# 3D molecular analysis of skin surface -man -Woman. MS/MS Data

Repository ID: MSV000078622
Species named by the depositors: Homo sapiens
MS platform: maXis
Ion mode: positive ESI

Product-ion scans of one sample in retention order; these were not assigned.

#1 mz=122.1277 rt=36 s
# mass/charge | I
104.069 | 92
106.028 | 73
120.065 | 88
120.082 | 71
120.102 | 100

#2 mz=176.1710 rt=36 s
# mass/charge | I
114.157 | 52
115.073 | 87
117.935 | 100
128.953 | 94
131.033 | 90
138.123 | 12
157.999 | 67
158.117 | 96
158.962 | 81
159.056 | 100
174.080 | 60

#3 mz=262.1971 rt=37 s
# mass/charge | I
128.989 | 88
136.073 | 65
161.093 | 56
163.995 | 72
187.105 | 49
196.055 | 100
196.920 | 47
199.062 | 60
202.009 | 81
220.901 | 82
223.053 | 58
225.111 | 89
227.002 | 56
259.984 | 58

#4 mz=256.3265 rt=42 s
# mass/charge | I
103.072 | 67
128.987 | 83
180.069 | 76
182.174 | 18
183.940 | 92
196.973 | 56
219.021 | 100
234.942 | 68
235.034 | 53
235.944 | 50
236.941 | 52
238.945 | 61
239.152 | 77
240.128 | 45

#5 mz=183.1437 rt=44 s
# mass/charge | I
77.929 | 17
97.968 | 27
98.963 | 12
100.932 | 15
112.956 | 12
114.957 | 13
128.080 | 12
141.958 | 100
143.993 | 12
152.960 | 14
156.027 | 17
159.961 | 30
165.054 | 13
181.073 | 14

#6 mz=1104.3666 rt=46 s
# mass/charge | I
181.083 | 37
183.098 | 100
510.967 | 48
572.528 | 44
683.469 | 30
707.855 | 42
783.875 | 28
902.105 | 26
916.421 | 33
922.007 | 31
975.941 | 27
979.923 | 44
981.144 | 27
1054.805 | 29

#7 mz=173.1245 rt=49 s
# mass/charge | I
109.101 | 52
113.022 | 49
132.930 | 46
144.019 | 52
148.983 | 82
171.134 | 100

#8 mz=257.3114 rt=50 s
# mass/charge | I
111.045 | 59
121.116 | 100
139.986 | 72
145.127 | 75
175.024 | 67
187.994 | 64
197.988 | 98
200.958 | 66
215.207 | 77
216.912 | 72
236.017 | 67
237.232 | 75
239.150 | 70
247.006 | 69

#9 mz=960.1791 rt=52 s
# mass/charge | I
214.110 | 45
333.144 | 100
593.047 | 51
646.765 | 47
732.965 | 94
778.813 | 53
786.545 | 77
797.891 | 64
821.849 | 94
868.837 | 45
886.912 | 77
898.844 | 74
899.172 | 58
920.599 | 49

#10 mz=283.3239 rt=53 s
# mass/charge | I
97.099 | 100
99.078 | 89
115.077 | 100
116.969 | 67
121.102 | 75
125.091 | 81
127.111 | 91
133.960 | 81
139.114 | 77
183.848 | 89
235.999 | 81
240.155 | 68
241.066 | 77
265.016 | 74

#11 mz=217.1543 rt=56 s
# mass/charge | I
114.881 | 53
147.000 | 28
157.090 | 100
170.975 | 56
176.906 | 50
177.009 | 42
181.085 | 43
196.772 | 7

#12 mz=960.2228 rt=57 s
# mass/charge | I
523.752 | 32
615.882 | 8
718.935 | 75
721.894 | 75
736.185 | 37
771.114 | 54
815.279 | 91
854.248 | 10
854.917 | 100
868.784 | 51
870.139 | 34
877.391 | 69
883.780 | 34
957.978 | 76

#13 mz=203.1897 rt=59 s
# mass/charge | I
98.969 | 21
103.076 | 19
104.073 | 23
117.066 | 21
117.987 | 20
118.063 | 18
130.969 | 20
144.089 | 18
160.997 | 21
178.976 | 19
182.979 | 27
185.091 | 22
186.959 | 22
188.070 | 100

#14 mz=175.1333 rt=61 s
# mass/charge | I
114.098 | 54
116.026 | 30
116.975 | 40
117.933 | 36
128.982 | 17
131.042 | 36
137.134 | 62
156.106 | 35
158.002 | 30
158.961 | 42
173.077 | 100

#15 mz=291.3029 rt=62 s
# mass/charge | I
109.087 | 23
119.046 | 20
140.102 | 19
142.123 | 46
160.130 | 100
161.133 | 20
183.970 | 26
185.991 | 33
201.001 | 25
219.961 | 22
220.924 | 19
221.913 | 17
271.029 | 22
289.210 | 18

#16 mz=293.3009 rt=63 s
# mass/charge | I
114.127 | 37
125.865 | 42
142.123 | 76
160.137 | 100
161.131 | 46
162.138 | 39
192.009 | 37
245.068 | 39
248.045 | 33
273.209 | 60
274.210 | 38
291.145 | 33
291.172 | 34
291.227 | 38

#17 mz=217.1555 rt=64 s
# mass/charge | I
185.926 | 22
198.103 | 98
217.152 | 100

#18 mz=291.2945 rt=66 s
# mass/charge | I
105.070 | 22
140.104 | 28
142.016 | 28
160.133 | 78
160.170 | 12
186.928 | 20
213.151 | 6
243.075 | 21
273.216 | 100
289.125 | 17
289.213 | 19

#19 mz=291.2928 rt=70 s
# mass/charge | I
83.096 | 26
114.108 | 24
121.026 | 24
139.037 | 28
146.119 | 16
158.119 | 19
160.133 | 100
186.869 | 22
188.854 | 19
203.079 | 21
229.015 | 17
252.974 | 13
273.224 | 26

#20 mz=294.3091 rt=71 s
# mass/charge | I
98.092 | 98
102.875 | 93
111.116 | 79
142.120 | 86
149.007 | 77
160.136 | 64
194.002 | 91
212.005 | 93
212.133 | 100
219.018 | 66
226.876 | 80
237.143 | 71
250.039 | 100
261.218 | 79

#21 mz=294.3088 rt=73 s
# mass/charge | I
97.090 | 20
142.120 | 20
154.908 | 23
159.039 | 32
160.134 | 100
161.136 | 31
182.085 | 25
194.937 | 21
208.968 | 24
223.053 | 25
251.047 | 25
260.947 | 23
261.192 | 23
267.998 | 28

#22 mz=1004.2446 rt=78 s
# mass/charge | I
172.057 | 41
621.792 | 17
654.689 | 24
723.831 | 34
769.463 | 34
779.819 | 27
889.296 | 27
944.006 | 100
944.166 | 24
944.276 | 11
945.012 | 31
945.989 | 11

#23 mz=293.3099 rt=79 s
# mass/charge | I
94.065 | 29
138.887 | 19
139.039 | 30
154.129 | 21
160.133 | 100
192.853 | 20
203.079 | 35
226.864 | 24
236.054 | 36
247.103 | 26
251.912 | 38
273.232 | 24
277.014 | 28
279.074 | 22

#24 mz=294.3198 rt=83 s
# mass/charge | I
142.120 | 13
160.133 | 100
161.136 | 15
161.149 | 17
209.118 | 16
211.134 | 17
219.982 | 19
232.788 | 5
247.125 | 17
252.035 | 19
274.223 | 14
275.182 | 8

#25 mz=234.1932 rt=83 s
# mass/charge | I
118.931 | 29
126.970 | 29
145.007 | 42
177.010 | 100
190.971 | 43
190.998 | 42
191.965 | 14
193.996 | 32
206.925 | 38
208.968 | 25
211.935 | 27
216.159 | 32
219.967 | 29
229.961 | 36

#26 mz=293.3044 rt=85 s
# mass/charge | I
140.106 | 36
142.122 | 40
160.131 | 100
161.135 | 35
161.932 | 25
204.022 | 23
233.984 | 33
249.074 | 29
252.952 | 25
254.924 | 35
273.214 | 32
274.233 | 34
291.086 | 75
291.227 | 27

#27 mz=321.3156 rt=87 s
# mass/charge | I
106.104 | 5
152.987 | 53
171.051 | 36
176.158 | 12
224.980 | 21
228.979 | 49
232.900 | 33
257.769 | 6
302.893 | 40
303.076 | 48
319.216 | 100

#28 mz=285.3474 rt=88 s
# mass/charge | I
95.085 | 89
132.097 | 94
150.134 | 91
157.115 | 80
181.152 | 83
193.994 | 81
196.097 | 87
201.181 | 80
205.223 | 83
205.953 | 76
218.980 | 81
226.932 | 85
241.975 | 100
261.243 | 85

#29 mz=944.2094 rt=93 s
# mass/charge | I
270.136 | 58
411.810 | 58
538.776 | 48
602.915 | 76
609.853 | 66
728.028 | 74
772.856 | 100
773.785 | 46
790.753 | 80
798.791 | 80
829.757 | 60
830.880 | 64
856.104 | 66
871.155 | 46

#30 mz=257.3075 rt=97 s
# mass/charge | I
112.988 | 64
147.955 | 69
149.131 | 69
195.059 | 76
197.076 | 100
198.005 | 66
200.986 | 67
219.015 | 86
224.908 | 66
229.916 | 76
235.003 | 71
238.051 | 97
238.899 | 84
239.144 | 95

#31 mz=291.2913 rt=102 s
# mass/charge | I
88.060 | 77
94.067 | 70
123.041 | 47
134.971 | 47
136.931 | 60
139.049 | 59
140.105 | 62
142.120 | 57
160.132 | 100
165.054 | 64
219.174 | 51
251.965 | 50
273.217 | 64
289.118 | 54

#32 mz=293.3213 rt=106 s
# mass/charge | I
119.051 | 44
123.043 | 24
135.957 | 37
140.106 | 30
142.120 | 38
145.811 | 33
151.990 | 33
160.021 | 33
160.139 | 84
231.076 | 34
241.007 | 50
246.859 | 33
252.060 | 29
291.087 | 100

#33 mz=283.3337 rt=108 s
# mass/charge | I
97.101 | 65
130.049 | 65
130.155 | 69
215.198 | 68
221.078 | 60
223.097 | 63
224.100 | 60
239.050 | 66
240.041 | 65
251.198 | 73
257.947 | 71
261.224 | 81
267.142 | 100
281.169 | 77

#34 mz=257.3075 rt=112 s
# mass/charge | I
129.000 | 100
131.001 | 82
133.047 | 39
149.132 | 93
150.131 | 70
177.958 | 75
181.050 | 77
188.002 | 74
211.909 | 56
215.198 | 77
236.938 | 40
238.899 | 61
238.954 | 72

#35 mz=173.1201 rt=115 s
# mass/charge | I
108.860 | 96
111.078 | 73
113.105 | 68
115.035 | 96
116.971 | 80
120.108 | 91
128.984 | 84
132.006 | 88
133.008 | 70
146.995 | 70
150.012 | 100
155.104 | 79
158.009 | 80
170.209 | 82

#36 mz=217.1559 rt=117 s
# mass/charge | I
85.906 | 8
95.085 | 58
130.069 | 100
144.084 | 90
145.084 | 83
163.038 | 80
174.958 | 53
175.854 | 15
177.852 | 88
183.099 | 47
189.927 | 56
192.997 | 46
215.081 | 51

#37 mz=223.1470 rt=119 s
# mass/charge | I
112.978 | 38
130.990 | 38
134.977 | 46
141.959 | 100
149.009 | 35
172.015 | 52
172.804 | 38
177.990 | 36
180.053 | 38
182.985 | 45
183.951 | 37
200.998 | 36
208.095 | 39
211.056 | 57

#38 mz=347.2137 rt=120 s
# mass/charge | I
121.874 | 31
125.058 | 56
126.061 | 26
139.041 | 32
140.055 | 31
154.060 | 34
155.062 | 30
160.051 | 36
165.021 | 32
185.081 | 100
247.137 | 26
249.995 | 35
252.983 | 26
345.159 | 31

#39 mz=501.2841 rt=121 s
# mass/charge | I
175.027 | 74
181.080 | 94
211.096 | 61
309.085 | 76
331.722 | 63
353.138 | 87
358.094 | 100
405.103 | 83
441.291 | 74
456.973 | 74
462.125 | 65
484.850 | 89
486.218 | 98
499.140 | 69

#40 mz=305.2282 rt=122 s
# mass/charge | I
91.052 | 46
123.039 | 52
137.059 | 64
138.059 | 100
156.039 | 58
174.051 | 44
188.007 | 67
233.928 | 55
245.991 | 49
262.967 | 60
268.067 | 50
273.087 | 47
285.214 | 43
305.226 | 64

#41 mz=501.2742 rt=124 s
# mass/charge | I
137.060 | 94
208.075 | 100
210.839 | 92
225.135 | 94
238.946 | 90
246.069 | 80
286.115 | 88
317.087 | 80
321.018 | 82
338.054 | 88
363.161 | 84
371.843 | 90
400.140 | 84
405.267 | 80

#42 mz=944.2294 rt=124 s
# mass/charge | I
374.121 | 70
503.171 | 70
634.960 | 91
714.839 | 96
715.984 | 83
743.448 | 67
750.927 | 76
760.888 | 67
776.650 | 87
807.679 | 100
814.474 | 76
814.616 | 70
905.964 | 74
913.676 | 83

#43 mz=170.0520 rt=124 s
# mass/charge | I
123.081 | 89
125.060 | 61
130.969 | 100
141.057 | 80
147.979 | 96
149.966 | 50
151.030 | 20
151.963 | 67
157.090 | 70

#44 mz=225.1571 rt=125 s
# mass/charge | I
97.954 | 36
130.010 | 44
141.961 | 40
156.975 | 53
157.992 | 37
174.020 | 52
182.975 | 36
183.935 | 46
184.991 | 45
203.976 | 40
205.939 | 48
209.124 | 53
223.068 | 48
223.096 | 100

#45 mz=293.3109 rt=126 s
# mass/charge | I
107.045 | 82
121.039 | 86
131.003 | 98
133.063 | 84
140.111 | 88
143.993 | 92
160.131 | 78
165.054 | 98
177.054 | 78
180.061 | 100
211.099 | 84
235.043 | 82
238.045 | 92
263.060 | 84

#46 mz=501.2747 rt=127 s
# mass/charge | I
203.065 | 75
248.983 | 93
258.079 | 75
264.938 | 72
291.933 | 83
311.155 | 77
343.129 | 93
374.910 | 95
399.249 | 100
414.893 | 74
429.982 | 79
438.966 | 84
456.041 | 77
498.153 | 93

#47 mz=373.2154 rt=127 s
# mass/charge | I
132.103 | 67
185.086 | 53
211.128 | 89
221.031 | 65
278.994 | 58
288.010 | 79
327.082 | 60
329.967 | 100
337.242 | 75
341.233 | 54
350.432 | 63
354.245 | 75
356.071 | 46
371.118 | 42

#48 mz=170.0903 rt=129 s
# mass/charge | I
109.099 | 62
110.036 | 79
125.983 | 77
126.952 | 77
130.006 | 61
132.003 | 79
136.059 | 86
142.968 | 71
147.000 | 88
150.012 | 89
153.128 | 62
155.992 | 100
168.061 | 98
170.087 | 77

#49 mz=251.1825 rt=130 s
# mass/charge | I
91.097 | 78
129.068 | 66
130.997 | 90
213.038 | 92
225.021 | 100
225.759 | 78
231.082 | 92
232.124 | 98
245.052 | 94
249.040 | 66
249.112 | 68

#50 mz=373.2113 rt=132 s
# mass/charge | I
165.054 | 77
173.123 | 61
180.155 | 79
207.965 | 92
227.980 | 57
229.213 | 23
268.992 | 48
299.137 | 52
313.043 | 89
314.075 | 79
316.025 | 51
316.903 | 44
325.899 | 100

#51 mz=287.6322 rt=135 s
# mass/charge | I
154.950 | 31
193.992 | 24
195.062 | 26
205.086 | 29
217.014 | 24
222.044 | 34
225.069 | 28
259.060 | 31
267.055 | 74
267.116 | 26
268.070 | 35
271.246 | 25
285.277 | 100
286.044 | 24

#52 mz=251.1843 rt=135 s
# mass/charge | I
97.923 | 61
113.965 | 82
134.998 | 82
163.977 | 64
193.016 | 66
201.802 | 100
205.015 | 75
213.910 | 52
214.921 | 77
217.143 | 66
226.885 | 62
232.078 | 64
244.987 | 82
249.241 | 79

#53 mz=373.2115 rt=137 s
# mass/charge | I
166.127 | 73
183.013 | 65
229.078 | 79
248.738 | 67
278.981 | 100
279.191 | 62
281.146 | 40
297.124 | 73
301.098 | 21
311.075 | 69
342.919 | 92
355.182 | 65
364.865 | 77
371.179 | 88

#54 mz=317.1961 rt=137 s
# mass/charge | I
125.062 | 41
155.203 | 38
162.064 | 32
191.015 | 35
197.084 | 33
209.079 | 100
209.959 | 33
224.112 | 33
226.990 | 34
227.119 | 32
228.094 | 43
243.019 | 38
279.091 | 33
299.109 | 35

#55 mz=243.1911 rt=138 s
# mass/charge | I
84.101 | 78
110.070 | 93
112.952 | 72
125.022 | 100
131.973 | 67
132.100 | 85
140.986 | 63
153.091 | 67
160.984 | 74
170.973 | 72
188.925 | 87
197.135 | 80
227.029 | 67
241.146 | 98

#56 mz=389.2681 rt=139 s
# mass/charge | I
119.051 | 72
157.065 | 77
161.940 | 75
197.107 | 64
211.116 | 93
215.140 | 72
227.038 | 74
271.108 | 64
277.909 | 100
285.130 | 69
291.875 | 80
295.196 | 62
304.064 | 70
387.172 | 67

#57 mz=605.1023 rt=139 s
# mass/charge | I
110.070 | 70
196.094 | 93
238.168 | 82
253.164 | 74
315.993 | 93
343.213 | 95
353.055 | 70
408.140 | 93
420.508 | 77
486.722 | 96
509.053 | 82
565.626 | 100
568.868 | 81
601.962 | 91

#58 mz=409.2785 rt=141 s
# mass/charge | I
157.162 | 94
200.913 | 98
236.956 | 70
244.066 | 72
259.061 | 86
278.171 | 100
279.081 | 62
312.941 | 64
322.116 | 72
350.037 | 68
362.123 | 78
375.142 | 78
381.947 | 62
384.011 | 84

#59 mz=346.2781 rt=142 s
# mass/charge | I
133.082 | 27
153.991 | 29
221.140 | 34
247.103 | 34
254.032 | 27
293.138 | 38
311.134 | 37
311.310 | 28
313.254 | 38
317.136 | 31
327.202 | 100
328.198 | 30
339.031 | 27
344.220 | 31

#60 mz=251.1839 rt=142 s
# mass/charge | I
112.024 | 51
167.062 | 60
171.866 | 74
188.037 | 76
193.124 | 64
193.993 | 53
197.020 | 100
209.089 | 57
209.109 | 83
214.999 | 61
223.014 | 51
229.072 | 82
235.162 | 53
249.077 | 62

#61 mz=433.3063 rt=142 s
# mass/charge | I
86.871 | 67
181.058 | 90
183.015 | 59
211.067 | 90
230.021 | 100
251.129 | 61
303.097 | 59
305.937 | 94
338.087 | 82
349.181 | 86
353.137 | 96
382.974 | 59
413.843 | 76
417.246 | 49

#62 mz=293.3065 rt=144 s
# mass/charge | I
85.032 | 34
123.037 | 33
139.034 | 38
158.114 | 61
160.132 | 100
161.062 | 42
161.156 | 47
165.067 | 36
203.090 | 37
235.110 | 36
247.059 | 37
251.122 | 33
273.215 | 34
291.141 | 47

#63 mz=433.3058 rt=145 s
# mass/charge | I
184.042 | 69
190.125 | 92
204.050 | 87
239.037 | 75
256.250 | 44
270.168 | 60
322.141 | 52
328.219 | 96
342.086 | 79
354.949 | 60
355.992 | 100
397.192 | 69
401.143 | 67
411.136 | 85

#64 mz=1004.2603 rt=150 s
# mass/charge | I
191.006 | 38
277.126 | 34
303.083 | 45
310.114 | 39
392.042 | 41
433.418 | 36
702.903 | 41
741.815 | 40
761.497 | 47
765.879 | 45
767.703 | 32
839.044 | 40
843.118 | 47
943.998 | 100

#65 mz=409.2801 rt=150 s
# mass/charge | I
194.007 | 100
248.955 | 70
250.086 | 85
265.068 | 75
278.154 | 61
318.896 | 66
342.105 | 63
364.147 | 68
374.398 | 76
385.236 | 59
390.133 | 70
390.338 | 83
395.291 | 78
407.189 | 76

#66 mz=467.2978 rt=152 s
# mass/charge | I
112.980 | 78
180.839 | 71
232.940 | 58
247.131 | 73
276.812 | 76
299.178 | 90
307.160 | 75
324.980 | 75
326.945 | 61
359.998 | 70
367.146 | 100
374.976 | 63
398.240 | 81
402.185 | 86

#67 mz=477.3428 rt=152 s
# mass/charge | I
211.024 | 22
226.052 | 34
325.159 | 53
330.936 | 38
347.692 | 42
380.137 | 81
389.105 | 100
389.242 | 48
396.915 | 56
399.138 | 42
405.255 | 36
433.998 | 64
437.042 | 62
462.947 | 52

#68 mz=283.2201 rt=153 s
# mass/charge | I
77.095 | 32
181.083 | 41
205.194 | 45
211.128 | 34
212.051 | 42
219.015 | 42
222.008 | 35
224.944 | 42
242.084 | 32
247.172 | 32
248.064 | 33
249.134 | 43
269.900 | 39
281.135 | 100

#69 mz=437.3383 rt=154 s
# mass/charge | I
135.128 | 79
139.107 | 68
190.960 | 72
220.038 | 81
272.161 | 84
289.911 | 81
307.324 | 68
342.963 | 67
344.956 | 68
378.034 | 79
391.152 | 86
405.147 | 100
412.080 | 77
434.305 | 90

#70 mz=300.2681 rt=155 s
# mass/charge | I
97.066 | 64
102.093 | 78
123.114 | 55
128.028 | 70
139.112 | 61
145.046 | 60
149.063 | 52
193.135 | 100
216.124 | 66
239.234 | 64
255.086 | 68
267.975 | 53
284.015 | 66
285.271 | 52

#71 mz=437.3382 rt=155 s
# mass/charge | I
179.043 | 63
181.045 | 69
182.989 | 50
266.970 | 62
293.005 | 62
336.797 | 66
337.093 | 49
338.003 | 69
343.074 | 57
346.969 | 51
380.312 | 100
392.681 | 82
398.236 | 56
407.148 | 65

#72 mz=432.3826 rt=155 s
# mass/charge | I
133.086 | 36
241.957 | 35
249.037 | 43
260.100 | 42
273.844 | 34
319.103 | 34
338.178 | 39
371.156 | 38
403.031 | 47
415.252 | 100
415.339 | 50
416.257 | 38
416.288 | 30
430.098 | 29

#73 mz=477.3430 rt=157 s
# mass/charge | I
92.090 | 70
107.068 | 78
113.056 | 85
150.073 | 88
153.056 | 93
277.087 | 72
292.137 | 75
299.147 | 68
313.011 | 77
329.728 | 100
339.226 | 98
383.076 | 68
386.038 | 92
475.168 | 87

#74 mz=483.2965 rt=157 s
# mass/charge | I
109.101 | 85
119.051 | 89
137.061 | 87
151.115 | 85
205.982 | 79
254.092 | 71
267.110 | 100
316.007 | 83
347.132 | 77
352.043 | 75
368.096 | 81
406.293 | 85
420.721 | 100
481.181 | 96

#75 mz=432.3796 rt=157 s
# mass/charge | I
104.046 | 40
131.001 | 38
137.064 | 35
177.112 | 33
249.146 | 44
309.190 | 40
312.199 | 37
323.071 | 41
327.096 | 35
336.100 | 45
339.200 | 34
378.076 | 40
410.741 | 36
415.252 | 100

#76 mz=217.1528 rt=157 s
# mass/charge | I
114.947 | 24
147.066 | 85
150.002 | 61
156.121 | 73
168.869 | 8
172.133 | 100
184.013 | 71
186.111 | 62
197.115 | 45
198.969 | 41
202.131 | 38
215.090 | 39

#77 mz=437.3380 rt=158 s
# mass/charge | I
170.929 | 72
196.995 | 70
198.008 | 70
350.056 | 80
364.110 | 73
367.398 | 67
375.119 | 95
376.697 | 72
389.010 | 66
392.117 | 100
398.200 | 70
415.448 | 95
430.974 | 73
435.280 | 77

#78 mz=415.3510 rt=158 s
# mass/charge | I
133.086 | 64
177.113 | 59
192.017 | 56
205.066 | 48
221.135 | 58
310.212 | 49
311.099 | 67
328.205 | 52
370.091 | 61
371.068 | 49
371.125 | 69
371.225 | 54
397.176 | 52
413.257 | 100

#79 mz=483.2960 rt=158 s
# mass/charge | I
105.113 | 64
116.078 | 47
137.062 | 99
154.075 | 51
212.106 | 56
288.787 | 54
296.099 | 55
297.107 | 68
315.122 | 100
316.117 | 66
365.105 | 54
465.086 | 56
468.253 | 73
477.709 | 73

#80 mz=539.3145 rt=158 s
# mass/charge | I
124.050 | 87
163.071 | 75
215.134 | 87
297.113 | 73
344.993 | 85
361.169 | 88
435.106 | 81
489.245 | 96
492.225 | 90
498.496 | 96
498.998 | 73
507.496 | 100
521.160 | 83
535.709 | 79

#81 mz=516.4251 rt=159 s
# mass/charge | I
133.084 | 49
155.079 | 52
225.051 | 47
246.975 | 54
253.271 | 59
260.084 | 51
284.153 | 49
300.156 | 55
307.959 | 48
353.957 | 53
407.995 | 47
429.459 | 66
488.133 | 53
499.274 | 100

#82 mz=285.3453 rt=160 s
# mass/charge | I
124.045 | 55
184.988 | 68
185.045 | 74
217.073 | 58
225.948 | 41
231.945 | 70
235.293 | 45
244.990 | 41
247.234 | 46
268.102 | 78
276.998 | 73
280.056 | 42
283.146 | 100
283.188 | 59

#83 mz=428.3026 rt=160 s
# mass/charge | I
97.025 | 72
120.082 | 90
184.072 | 100
230.085 | 82
283.108 | 55
303.177 | 57
355.163 | 65
358.904 | 57
370.064 | 63
380.933 | 50
383.111 | 73
389.101 | 52
395.264 | 57
425.760 | 90

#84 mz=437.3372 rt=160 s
# mass/charge | I
150.952 | 73
179.013 | 88
226.957 | 73
236.075 | 76
256.913 | 71
288.050 | 98
339.343 | 82
340.132 | 100
342.094 | 88
357.120 | 78
395.220 | 92
398.236 | 73
423.169 | 67
435.023 | 78

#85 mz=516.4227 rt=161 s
# mass/charge | I
185.048 | 17
201.060 | 23
217.123 | 24
219.932 | 21
305.158 | 18
310.678 | 21
321.210 | 20
381.096 | 23
396.907 | 19
411.213 | 22
430.849 | 21
499.274 | 100
500.279 | 29
513.173 | 21

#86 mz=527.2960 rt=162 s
# mass/charge | I
120.954 | 73
164.074 | 73
221.087 | 71
225.075 | 89
243.078 | 73
269.067 | 87
340.822 | 75
368.076 | 82
377.836 | 78
391.121 | 93
438.036 | 75
495.262 | 80
509.246 | 75
525.251 | 100

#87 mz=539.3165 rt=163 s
# mass/charge | I
163.947 | 100
168.076 | 89
179.067 | 86
185.872 | 96
293.090 | 84
307.116 | 87
311.110 | 71
365.078 | 84
432.089 | 77
440.205 | 73
449.669 | 79
451.020 | 75
532.238 | 86
537.235 | 79

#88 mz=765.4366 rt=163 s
# mass/charge | I
139.039 | 75
192.114 | 66
205.089 | 70
233.086 | 90
268.119 | 64
289.061 | 70
400.833 | 71
407.477 | 78
547.187 | 70
564.170 | 80
587.184 | 76
643.875 | 80
676.205 | 100
747.169 | 70

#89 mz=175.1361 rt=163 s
# mass/charge | I
116.976 | 24
130.040 | 30
131.006 | 23
143.030 | 44
157.085 | 63
158.004 | 27
158.126 | 44
164.990 | 19
173.077 | 100
173.115 | 12

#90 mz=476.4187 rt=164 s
# mass/charge | I
133.085 | 26
177.115 | 28
227.062 | 18
263.141 | 13
327.197 | 15
353.218 | 18
371.248 | 15
373.125 | 13
383.018 | 15
388.944 | 14
428.186 | 17
459.280 | 100
460.279 | 23
461.279 | 21

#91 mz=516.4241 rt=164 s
# mass/charge | I
193.058 | 30
213.091 | 27
290.172 | 29
343.085 | 32
347.128 | 27
355.280 | 30
391.109 | 32
408.072 | 27
412.226 | 32
447.158 | 27
481.277 | 31
499.278 | 100
500.277 | 29
502.194 | 30
